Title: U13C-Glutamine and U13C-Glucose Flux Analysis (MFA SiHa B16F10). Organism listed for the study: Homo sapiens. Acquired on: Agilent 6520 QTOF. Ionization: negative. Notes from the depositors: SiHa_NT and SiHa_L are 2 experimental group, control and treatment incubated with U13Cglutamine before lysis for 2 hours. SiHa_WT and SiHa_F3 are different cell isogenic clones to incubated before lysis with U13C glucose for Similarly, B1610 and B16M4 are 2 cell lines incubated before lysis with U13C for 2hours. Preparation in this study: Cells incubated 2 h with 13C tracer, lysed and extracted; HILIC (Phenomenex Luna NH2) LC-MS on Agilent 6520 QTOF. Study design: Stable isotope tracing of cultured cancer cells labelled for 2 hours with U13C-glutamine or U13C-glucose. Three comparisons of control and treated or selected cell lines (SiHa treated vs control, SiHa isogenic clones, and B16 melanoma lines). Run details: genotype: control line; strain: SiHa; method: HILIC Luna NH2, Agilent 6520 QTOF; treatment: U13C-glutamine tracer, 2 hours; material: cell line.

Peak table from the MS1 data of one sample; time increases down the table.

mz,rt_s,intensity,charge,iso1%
511.299,1633,9.7e2,-,-
315.255,1634,2.3e3,-,-
643.362,1634,2.1e3,1,51
519.329,1634,1.7e3,-,-
581.366,1634,1.6e3,-,-
195.026,1634,1.3e3,-,-
493.314,1634,1.1e3,-,-
700.389,1634,1.1e3,-,-
446.277,1634,9.7e2,-,-
447.275,1635,2.9e3,-,-
196.906,1635,2.2e3,-,-
349.025,1635,2.0e3,-,-
491.299,1635,1.2e3,-,-
217.101,1635,1.1e3,-,-
330.996,1636,2.0e3,-,-
408.990,1636,1.5e3,-,-
157.123,1636,1.1e3,-,-
607.380,1637,2.0e3,-,-
390.252,1637,1.8e3,-,-
199.170,1637,1.7e3,-,-
617.355,1637,1.5e3,-,-
235.111,1637,1.3e3,-,-
593.347,1637,1.2e3,-,-
423.276,1637,1.1e3,-,-
625.362,1637,1.0e3,-,-
548.299,1637,9.8e2,-,-
349.074,1638,2.2e3,-,-
434.290,1638,1.9e3,-,-
427.003,1638,1.6e3,-,-
645.351,1638,1.2e3,-,-
450.288,1638,1.2e3,-,-
659.359,1638,1.2e3,-,-
715.385,1638,1.0e3,-,-
120.038,1638,9.9e2,-,-
487.286,1638,9.6e2,-,-
514.672,1639,1.9e3,1,38
489.289,1639,1.6e3,-,-
592.333,1639,9.4e2,-,-
306.147,1639,9.4e2,-,-
380.975,1640,1.2e3,-,-
254.906,1640,1.1e3,-,-
459.307,1641,2.4e3,-,-
735.374,1641,1.0e3,-,-
633.356,1641,1.0e3,-,-
461.290,1642,2.6e3,-,-
270.883,1642,2.0e3,-,-
325.030,1642,1.8e3,-,-
330.989,1642,1.7e3,-,-
318.149,1642,1.5e3,-,-
494.968,1642,1.4e3,-,-
591.337,1642,1.4e3,-,-
465.282,1642,1.3e3,-,-
483.303,1642,1.2e3,-,-
635.363,1642,1.0e3,-,-
517.091,1643,2.4e3,1,32
347.211,1643,1.5e3,-,-
261.127,1643,1.4e3,-,-
476.304,1643,1.4e3,-,-
444.973,1643,1.3e3,-,-
430.975,1643,1.3e3,-,-
157.121,1643,1.1e3,-,-
391.247,1643,1.1e3,-,-
295.160,1643,1.0e3,-,-
439.276,1643,9.2e2,-,-
463.279,1644,1.3e3,-,-
241.217,1645,1.8e3,-,-
361.190,1645,1.5e3,-,-
304.170,1645,1.5e3,-,-
176.929,1645,1.3e3,-,-
462.287,1645,1.2e3,-,-
175.956,1645,1.1e3,-,-
297.153,1646,1.7e3,-,-
304.168,1646,1.3e3,-,-
239.061,1646,1.2e3,-,-
334.146,1646,1.0e3,-,-
417.268,1646,1.0e3,-,-
691.976,1646,9.4e2,-,-
228.205,1647,1.9e3,-,-
120.038,1647,1.2e3,-,-
609.356,1647,1.1e3,-,-
460.297,1647,1.1e3,-,-
494.301,1647,9.4e2,-,-
281.249,1649,1.1e3,-,-
174.059,1650,2.8e3,-,-
279.163,1650,1.7e3,-,-
347.210,1650,1.2e3,-,-
253.021,1651,2.8e3,-,-
423.045,1651,1.0e3,-,-
371.868,1652,1.8e3,-,-
404.232,1652,1.6e3,-,-
235.114,1652,1.4e3,-,-
430.970,1653,9.7e2,-,-
192.070,1654,1.9e3,-,-
293.176,1654,1.4e3,-,-
291.100,1654,1.4e3,-,-
195.032,1654,1.4e3,-,-
264.005,1654,1.1e3,-,-
749.292,1654,9.9e2,1,61
448.274,1655,1.4e3,-,-
217.104,1655,1.0e3,-,-
177.039,1656,2.0e3,-,-
176.926,1656,1.4e3,-,-
210.920,1657,2.5e3,-,-
520.110,1657,1.8e3,-,-
233.045,1657,1.1e3,-,-
467.149,1658,2.8e3,-,-
673.370,1658,9.4e2,-,-
312.987,1660,1.9e3,-,-
517.100,1660,1.4e3,-,-
143.107,1660,1.2e3,-,-
284.268,1661,1.2e3,-,-
445.284,1661,1.0e3,-,-
277.122,1661,9.5e2,-,-
521.108,1662,2.2e3,1,48
235.111,1662,1.3e3,-,-
546.108,1662,1.0e3,-,-
1041.041,1664,1.8e3,-,-
361.118,1664,1.1e3,-,-
593.128,1664,9.4e2,-,-
360.120,1665,2.5e3,-,-
272.884,1665,1.5e3,-,-
120.038,1665,1.1e3,-,-
604.068,1665,1.1e3,-,-
196.994,1666,1.5e3,-,-
223.028,1666,1.5e3,-,-
468.159,1667,2.3e3,-,-
176.895,1667,1.1e3,-,-
235.115,1667,9.9e2,-,-
427.140,1668,2.2e3,1,40
192.903,1669,1.4e3,-,-
334.145,1669,1.2e3,-,-
603.069,1670,1.6e3,-,-
272.886,1670,1.2e3,-,-
249.027,1671,1.2e3,-,-
456.243,1672,1.0e3,-,-
445.136,1673,2.0e3,-,-
311.114,1673,2.0e3,1,28
353.858,1673,1.6e3,-,-
448.270,1673,1.3e3,-,-
195.908,1673,1.0e3,-,-
462.280,1673,9.4e2,-,-
318.887,1674,1.2e3,-,-
958.520,1675,2.7e3,2,119
257.924,1677,1.4e3,-,-
419.085,1677,9.6e2,-,-
194.935,1678,2.9e3,-,-
176.895,1678,1.0e3,-,-
380.976,1678,9.6e2,-,-
481.170,1679,1.3e3,-,-
393.288,1679,1.1e3,-,-
468.247,1679,1.1e3,-,-
431.834,1679,1.0e3,-,-
444.970,1679,9.5e2,-,-
433.137,1680,1.4e3,-,-
233.044,1680,1.2e3,-,-
432.262,1681,1.6e3,-,-
272.884,1681,1.5e3,-,-
268.153,1681,1.0e3,-,-
806.989,1683,2.2e3,-,-
291.104,1683,9.8e2,-,-
209.067,1683,9.4e2,-,-
312.900,1684,2.0e3,-,-
195.033,1684,1.7e3,-,-
291.095,1684,9.3e2,-,-
489.292,1685,1.1e3,-,-
293.175,1685,1.1e3,-,-
816.574,1686,1.3e3,1,51
268.156,1686,1.3e3,-,-
134.973,1686,9.6e2,-,-
517.112,1687,1.7e3,-,-
434.278,1687,1.1e3,-,-
194.936,1688,2.7e3,-,-
959.524,1688,2.1e3,-,-
214.912,1688,1.8e3,-,-
514.946,1689,1.2e3,-,-
594.776,1689,1.1e3,-,-
413.825,1689,9.6e2,-,-
440.873,1690,1.3e3,-,-
477.839,1690,1.1e3,-,-
515.151,1691,2.3e3,1,52
138.936,1691,1.4e3,-,-
272.881,1691,1.2e3,-,-
325.025,1691,1.2e3,-,-
457.262,1691,1.1e3,-,-
404.237,1691,1.1e3,-,-
481.175,1692,1.8e3,-,-
192.904,1692,1.5e3,-,-
473.286,1692,1.2e3,-,-
960.532,1692,1.2e3,-,-
364.889,1693,1.8e3,-,-
120.036,1693,1.6e3,-,-
760.510,1693,1.0e3,-,-
168.963,1693,9.9e2,-,-
490.800,1694,1.7e3,-,-
318.151,1694,1.1e3,-,-
390.252,1694,9.9e2,-,-
413.875,1694,9.3e2,-,-
517.112,1695,1.4e3,-,-
345.011,1695,1.3e3,-,-
552.816,1695,1.3e3,1,44
415.873,1695,1.2e3,-,-
458.830,1695,1.1e3,-,-
723.497,1695,1.1e3,-,-
960.029,1696,1.7e3,-,-
257.926,1696,1.4e3,-,-
259.922,1696,1.1e3,-,-
261.130,1696,1.1e3,-,-
157.125,1696,1.0e3,-,-
304.167,1696,9.6e2,-,-
436.968,1697,2.4e3,-,-
199.170,1697,1.1e3,-,-
366.887,1697,1.1e3,-,-
265.007,1698,1.2e3,-,-
293.178,1698,1.2e3,-,-
457.830,1698,1.1e3,-,-
461.285,1699,1.2e3,-,-
209.933,1699,1.0e3,-,-
291.102,1699,1.0e3,-,-
304.170,1699,9.7e2,-,-
233.049,1700,1.5e3,-,-
249.025,1700,1.4e3,-,-
297.151,1700,1.1e3,-,-
578.815,1700,1.0e3,-,-
395.868,1701,2.9e3,-,-
433.289,1701,1.8e3,-,-
533.812,1701,1.2e3,-,-
459.304,1701,1.2e3,-,-
414.873,1702,2.9e3,-,-
476.840,1702,2.6e3,-,-
285.048,1702,2.1e3,-,-
279.160,1702,1.1e3,-,-
217.099,1702,1.1e3,-,-
960.528,1702,1.0e3,-,-
541.164,1702,9.3e2,-,-
412.825,1703,3.0e3,-,-
318.888,1703,1.3e3,-,-
699.490,1703,1.1e3,-,-
194.935,1704,2.8e3,-,-
436.970,1704,2.4e3,1,33
842.588,1704,1.3e3,-,-
539.144,1704,1.3e3,-,-
287.912,1704,1.2e3,-,-
475.305,1704,9.9e2,-,-
288.909,1706,3.1e3,-,-
233.045,1706,1.6e3,-,-
325.024,1706,1.1e3,-,-
390.309,1707,1.9e3,-,-
536.807,1707,1.3e3,-,-
196.905,1708,1.7e3,-,-
120.037,1708,1.1e3,-,-
469.235,1708,1.0e3,-,-
517.091,1709,1.4e3,-,-
361.187,1709,1.2e3,-,-
263.096,1710,1.0e3,-,-
457.832,1711,1.2e3,-,-
155.060,1711,1.1e3,-,-
195.034,1712,1.6e3,-,-
535.809,1712,1.6e3,-,-
275.109,1713,1.7e3,-,-
261.127,1713,1.1e3,-,-
552.817,1714,1.3e3,-,-
265.004,1714,1.3e3,-,-
398.863,1715,3.0e3,-,-
393.289,1715,2.6e3,-,-
494.960,1715,1.1e3,-,-
808.507,1716,1.0e3,-,-
473.845,1717,2.2e3,-,-
465.140,1717,1.8e3,-,-
447.260,1717,1.2e3,-,-
865.500,1717,9.5e2,-,-
533.810,1717,9.3e2,-,-
333.268,1718,2.4e3,-,-
361.190,1718,1.2e3,-,-
807.502,1719,1.5e3,-,-
313.251,1719,1.1e3,-,-
553.194,1720,1.9e3,1,50
789.546,1720,1.8e3,-,-
602.235,1721,1.9e3,-,-
157.123,1723,1.4e3,-,-
312.985,1723,1.2e3,-,-
270.882,1724,1.5e3,-,-
662.223,1725,1.0e3,1,48
719.197,1725,1.0e3,-,-
858.524,1725,9.6e2,-,-
233.046,1727,1.5e3,-,-
518.847,1727,1.1e3,-,-
659.199,1728,2.9e3,1,56
264.008,1728,1.8e3,-,-
318.150,1728,1.3e3,-,-
98.953,1728,1.0e3,-,-
699.494,1728,9.3e2,-,-
194.905,1729,2.4e3,-,-
857.521,1729,1.8e3,-,-
407.156,1729,9.7e2,-,-
465.148,1730,1.7e3,-,-
407.263,1730,1.3e3,-,-
259.921,1731,1.1e3,-,-
287.913,1731,1.0e3,-,-
416.265,1732,1.3e3,-,-
313.248,1732,9.8e2,-,-
406.159,1733,1.8e3,-,-
440.115,1733,9.5e2,-,-
820.570,1734,1.2e3,-,-
261.129,1734,9.7e2,-,-
157.121,1735,1.2e3,-,-
434.970,1735,1.2e3,-,-
440.872,1735,1.1e3,-,-
768.552,1735,9.8e2,-,-
194.928,1737,2.2e3,-,-
416.267,1737,1.2e3,-,-
261.125,1737,9.4e2,-,-
859.533,1739,1.9e3,-,-
661.199,1739,9.8e2,-,-
536.807,1740,1.2e3,-,-
312.984,1740,1.1e3,-,-
247.042,1743,2.2e3,-,-
171.138,1744,9.7e2,-,-
325.026,1745,1.5e3,-,-
196.907,1745,1.0e3,-,-
870.612,1745,9.3e2,-,-
330.988,1746,1.0e3,-,-
432.262,1746,9.8e2,-,-
760.512,1749,2.2e3,-,-
194.933,1750,2.5e3,-,-
910.554,1750,9.3e2,-,-
255.232,1751,2.2e3,-,-
837.541,1751,1.7e3,1,30
786.528,1752,2.4e3,-,-
173.076,1752,1.2e3,-,-
143.108,1752,1.1e3,-,-
909.547,1753,1.6e3,-,-
199.170,1755,1.1e3,-,-
371.869,1756,9.5e2,-,-
673.252,1757,1.1e3,1,63
810.527,1757,1.1e3,-,-
787.529,1758,1.2e3,-,-
312.902,1758,1.1e3,-,-
209.067,1758,1.1e3,-,-
194.938,1759,2.3e3,-,-
275.106,1760,2.0e3,-,-
195.035,1760,1.2e3,-,-
241.217,1760,1.1e3,-,-
440.113,1760,9.6e2,-,-
356.994,1762,1.4e3,-,-
291.101,1762,1.2e3,-,-
911.563,1763,1.9e3,-,-
334.144,1763,1.2e3,-,-
287.910,1763,9.9e2,-,-
846.613,1764,1.2e3,1,74
150.937,1765,1.1e3,-,-
138.937,1765,9.9e2,-,-
285.046,1766,2.1e3,-,-
330.990,1766,9.9e2,-,-
312.988,1767,1.0e3,-,-
157.123,1768,1.6e3,-,-
354.855,1768,9.5e2,-,-
257.926,1769,1.0e3,-,-
746.557,1771,2.5e3,-,-
996.497,1771,1.3e3,1,78
912.566,1771,1.1e3,-,-
171.139,1771,9.7e2,-,-
194.935,1772,1.9e3,-,-
918.520,1772,1.6e3,1,68
432.263,1772,9.5e2,-,-
822.582,1774,1.1e3,-,-
233.045,1776,1.6e3,-,-
747.530,1776,1.4e3,-,-
150.935,1776,1.1e3,-,-
209.933,1776,9.7e2,-,-
330.291,1777,2.1e3,-,-
748.529,1777,1.1e3,-,-
267.146,1778,1.8e3,-,-
407.261,1778,1.0e3,-,-
443.130,1779,1.1e3,-,-
330.992,1781,9.3e2,-,-
325.029,1782,1.3e3,-,-
249.030,1783,1.7e3,-,-
192.068,1785,1.2e3,-,-
414.869,1787,2.0e3,1,35
367.240,1787,1.0e3,-,-
443.137,1788,1.2e3,-,-
257.924,1788,9.5e2,-,-
409.240,1789,1.4e3,-,-
968.001,1789,1.1e3,-,-
312.985,1789,1.0e3,-,-
209.070,1790,1.2e3,-,-
361.189,1790,1.0e3,-,-
196.906,1791,1.0e3,-,-
889.574,1793,1.7e3,-,-
599.238,1793,1.2e3,-,-
865.569,1793,1.1e3,-,-
457.831,1793,1.0e3,-,-
249.028,1794,1.9e3,-,-
253.019,1794,1.7e3,-,-
270.881,1794,1.6e3,-,-
150.937,1794,9.7e2,-,-
134.972,1794,9.5e2,-,-
770.569,1795,2.1e3,1,56
325.027,1795,1.8e3,-,-
864.568,1796,2.6e3,-,-
